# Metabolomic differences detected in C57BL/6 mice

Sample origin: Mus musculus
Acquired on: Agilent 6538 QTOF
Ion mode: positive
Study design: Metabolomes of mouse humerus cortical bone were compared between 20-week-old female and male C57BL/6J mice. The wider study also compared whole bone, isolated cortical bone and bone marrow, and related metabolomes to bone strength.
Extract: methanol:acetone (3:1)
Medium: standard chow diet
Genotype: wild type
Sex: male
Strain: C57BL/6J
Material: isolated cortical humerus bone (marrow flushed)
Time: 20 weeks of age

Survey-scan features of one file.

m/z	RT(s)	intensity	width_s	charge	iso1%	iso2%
279.078	109	4.3e3	45	-	-	-
548.321	109	3.2e3	14	-	-	-
295.087	109	2.4e3	33	-	-	-
188.026	109	1.7e3	19	-	-	-
383.011	111	2.5e3	16	-	-	-
317.153	111	2.4e3	25	-	-	-
1005.449	111	1.6e3	12	-	-	-
865.615	111	1.5e3	11	-	-	-
937.462	112	4.1e3	19	1	51	-
351.024	112	1.9e3	23	-	-	-
430.259	114	6.8e3	26	1	26	-
412.237	114	6.6e3	11	-	-	-
439.273	114	1.8e3	8	-	-	-
135.118	114	1.5e3	14	-	-	-
627.395	114	1.4e3	12	-	-	-
463.049	115	4.2e3	31	-	-	-
623.386	115	4.1e3	46	1	58	-
364.157	115	4.0e3	10	-	-	-
776.568	115	3.8e3	16	-	-	-
142.979	115	3.4e3	23	-	-	-
105.001	115	3.4e3	34	-	-	-
233.093	115	3.3e3	25	-	-	-
277.100	115	3.3e3	10	-	-	-
739.476	115	2.9e3	16	1	53	-
142.082	115	2.3e3	26	-	-	-
231.117	115	2.2e3	8	-	-	-
307.059	115	1.6e3	7	-	-	-
787.470	115	1.6e3	11	-	-	-
240.149	116	7.5e3	15	-	-	-
371.011	116	5.6e3	7	-	-	-
460.979	116	4.5e3	14	-	-	-
332.972	116	3.5e3	25	-	-	-
739.467	116	2.7e3	14	-	-	-
377.024	116	2.6e3	14	-	-	-
795.532	116	2.4e3	12	-	-	-
681.005	116	2.3e3	8	-	-	-
309.012	116	2.1e3	14	-	-	-
485.030	116	2.0e3	29	-	-	-
864.615	116	1.9e3	23	-	-	-
178.140	116	1.7e3	18	-	-	-
241.147	116	1.6e3	8	-	-	-
443.005	116	1.6e3	20	-	-	-
836.583	116	1.4e3	16	-	-	-
526.992	116	1.3e3	7	-	-	-
329.043	118	6.7e3	29	-	-	-
275.141	118	5.1e3	26	-	-	-
330.995	118	5.0e3	19	-	-	-
565.349	118	4.6e3	41	1	31	-
576.351	118	4.6e3	15	-	-	-
219.987	118	4.5e3	29	-	-	-
681.431	118	4.4e3	26	1	38	-
528.966	118	4.3e3	18	-	-	-
502.315	118	4.2e3	10	-	-	-
482.964	118	3.7e3	15	-	-	-
497.308	118	3.3e3	10	-	-	-
191.024	118	3.1e3	49	-	-	-
177.107	118	2.7e3	22	-	-	-
970.653	118	2.4e3	12	1	78	-
538.334	118	2.4e3	29	-	-	-
508.311	118	1.8e3	22	-	-	-
504.320	118	1.6e3	5	-	-	-
545.028	118	1.5e3	7	-	-	-
421.196	118	1.5e3	12	-	-	-
392.999	119	6.5e3	18	-	-	-
116.106	119	6.1e3	11	-	-	-
474.283	119	4.9e3	11	-	-	-
243.079	119	3.8e3	35	-	-	-
480.239	119	3.0e3	15	-	-	-
121.037	119	2.9e3	8	-	-	-
725.461	119	2.5e3	10	-	-	-
577.361	119	2.5e3	15	-	-	-
254.960	119	1.9e3	8	-	-	-
873.543	119	1.9e3	15	-	-	-
206.170	119	1.8e3	11	-	-	-
874.548	119	1.8e3	8	-	-	-
856.571	119	1.5e3	23	-	-	-
891.029	119	1.4e3	12	-	-	-
139.100	120	6.4e3	16	-	-	-
338.983	120	4.3e3	29	-	-	-
460.986	120	3.9e3	11	-	-	-
287.142	120	3.5e3	18	-	-	-
344.926	120	3.5e3	19	-	-	-
154.038	120	2.9e3	23	-	-	-
150.993	120	2.8e3	44	-	-	-
609.373	120	2.6e3	48	-	-	-
431.775	120	2.2e3	15	-	-	-
553.013	120	1.7e3	14	-	-	-
981.487	120	1.7e3	31	-	-	-
942.622	120	1.3e3	14	-	-	-
490.314	122	5.5e3	31	-	-	-
422.939	122	5.2e3	20	-	-	-
265.059	122	4.2e3	18	-	-	-
550.954	122	3.6e3	5	-	-	-
548.345	122	3.4e3	26	-	-	-
686.926	122	3.1e3	12	-	-	-
618.939	122	3.0e3	16	-	-	-
783.503	122	2.8e3	14	-	-	-
596.954	122	2.7e3	14	-	-	-
730.970	122	1.9e3	16	-	-	-
281.979	122	1.5e3	10	-	-	-
584.873	122	1.4e3	11	-	-	-
928.610	123	5.8e3	18	-	-	-
264.132	123	3.8e3	14	-	-	-
468.295	123	3.1e3	15	-	-	-
626.899	123	2.8e3	11	-	-	-
250.196	123	2.2e3	8	-	-	-
545.962	123	1.9e3	11	-	-	-
542.919	123	1.8e3	8	-	-	-
406.944	123	1.7e3	7	-	-	-
567.940	123	1.5e3	7	-	-	-
555.855	123	1.4e3	11	-	-	-
725.452	124	3.4e3	29	1	63	-
461.285	124	3.3e3	27	-	-	-
519.324	124	3.1e3	29	-	-	-
474.934	124	3.0e3	15	-	-	-
482.803	124	2.9e3	10	-	-	-
477.971	124	2.7e3	18	-	-	-
783.493	124	2.0e3	16	-	-	-
762.876	124	1.9e3	10	-	-	-
505.305	124	1.7e3	8	-	-	-
499.956	124	1.5e3	10	-	-	-
930.614	124	1.3e3	12	-	-	-
490.930	126	3.8e3	15	-	-	-
558.918	126	3.6e3	16	-	-	-
847.854	126	2.7e3	22	-	-	-
415.973	126	2.6e3	15	-	-	-
475.298	126	2.5e3	41	-	-	-
613.948	126	2.0e3	7	-	-	-
771.903	126	1.9e3	7	-	-	-
619.935	126	1.8e3	8	-	-	-
823.903	126	1.7e3	7	-	-	-
853.573	126	1.7e3	8	-	-	-
840.882	126	1.6e3	12	-	-	-
839.886	126	1.5e3	10	-	-	-
336.925	126	1.5e3	5	-	-	-
523.262	127	6.6e3	19	1	40	-
410.248	127	2.7e3	12	-	-	-
151.121	127	2.6e3	35	-	-	-
839.559	127	2.5e3	11	-	-	-
635.926	127	2.4e3	15	-	-	-
128.140	127	2.3e3	33	-	-	-
165.135	127	2.0e3	23	-	-	-
915.839	127	1.7e3	16	-	-	-
694.888	127	1.6e3	11	-	-	-
907.869	127	1.4e3	8	-	-	-
643.897	129	3.7e3	23	-	-	-
667.414	129	2.9e3	42	-	-	-
335.165	129	2.8e3	16	-	-	-
759.470	129	2.3e3	11	-	-	-
779.866	129	2.3e3	10	-	-	-
376.937	129	2.1e3	11	-	-	-
595.366	129	2.0e3	25	-	-	-
117.101	129	1.8e3	11	-	-	-
703.911	129	1.8e3	14	-	-	-
317.116	129	1.7e3	25	-	-	-
303.959	130	5.7e3	22	-	-	-
575.908	130	3.9e3	11	-	-	-
507.919	130	3.9e3	22	-	-	-
439.929	130	3.2e3	23	-	-	-
219.982	130	3.1e3	12	-	-	-
117.098	130	2.5e3	31	-	-	-
711.878	130	2.5e3	22	1	73	-
606.389	130	2.3e3	18	-	-	-
627.901	130	2.0e3	20	-	-	-
331.204	130	1.9e3	63	-	-	-
583.873	131	5.0e3	8	-	-	-
116.988	131	4.3e3	23	-	-	-
886.575	131	4.0e3	16	-	-	-
660.890	131	2.6e3	10	-	-	-
524.911	131	2.5e3	30	-	-	-
917.566	131	2.1e3	16	-	-	-
439.192	131	2.1e3	31	-	-	-
308.951	131	2.1e3	22	-	-	-
573.840	131	2.0e3	10	-	-	-
693.449	131	1.9e3	11	-	-	-
225.029	131	1.7e3	16	-	-	-
532.355	131	1.7e3	15	-	-	-
899.841	131	1.5e3	18	-	-	-
597.889	131	1.3e3	10	-	-	-
957.525	133	4.4e3	14	1	50	-
287.967	133	3.6e3	20	-	-	-
614.880	133	2.8e3	14	-	-	-
890.883	133	2.5e3	18	-	-	-
541.841	133	2.1e3	20	-	-	-
216.140	133	2.1e3	30	-	-	-
548.850	133	1.9e3	8	-	-	-
278.126	133	1.8e3	14	-	-	-
162.992	133	1.8e3	14	-	-	-
532.347	133	1.8e3	11	-	-	-
529.902	133	1.6e3	8	-	-	-
453.786	134	7.4e3	16	-	-	-
464.270	134	5.1e3	16	-	-	-
456.918	134	3.8e3	18	-	-	-
265.065	134	3.8e3	19	-	-	-
581.363	134	3.7e3	8	-	-	-
508.303	134	3.6e3	8	-	-	-
182.113	134	3.5e3	49	-	-	-
185.958	134	3.2e3	29	-	-	-
441.996	134	2.6e3	18	-	-	-
491.924	134	2.5e3	23	-	-	-
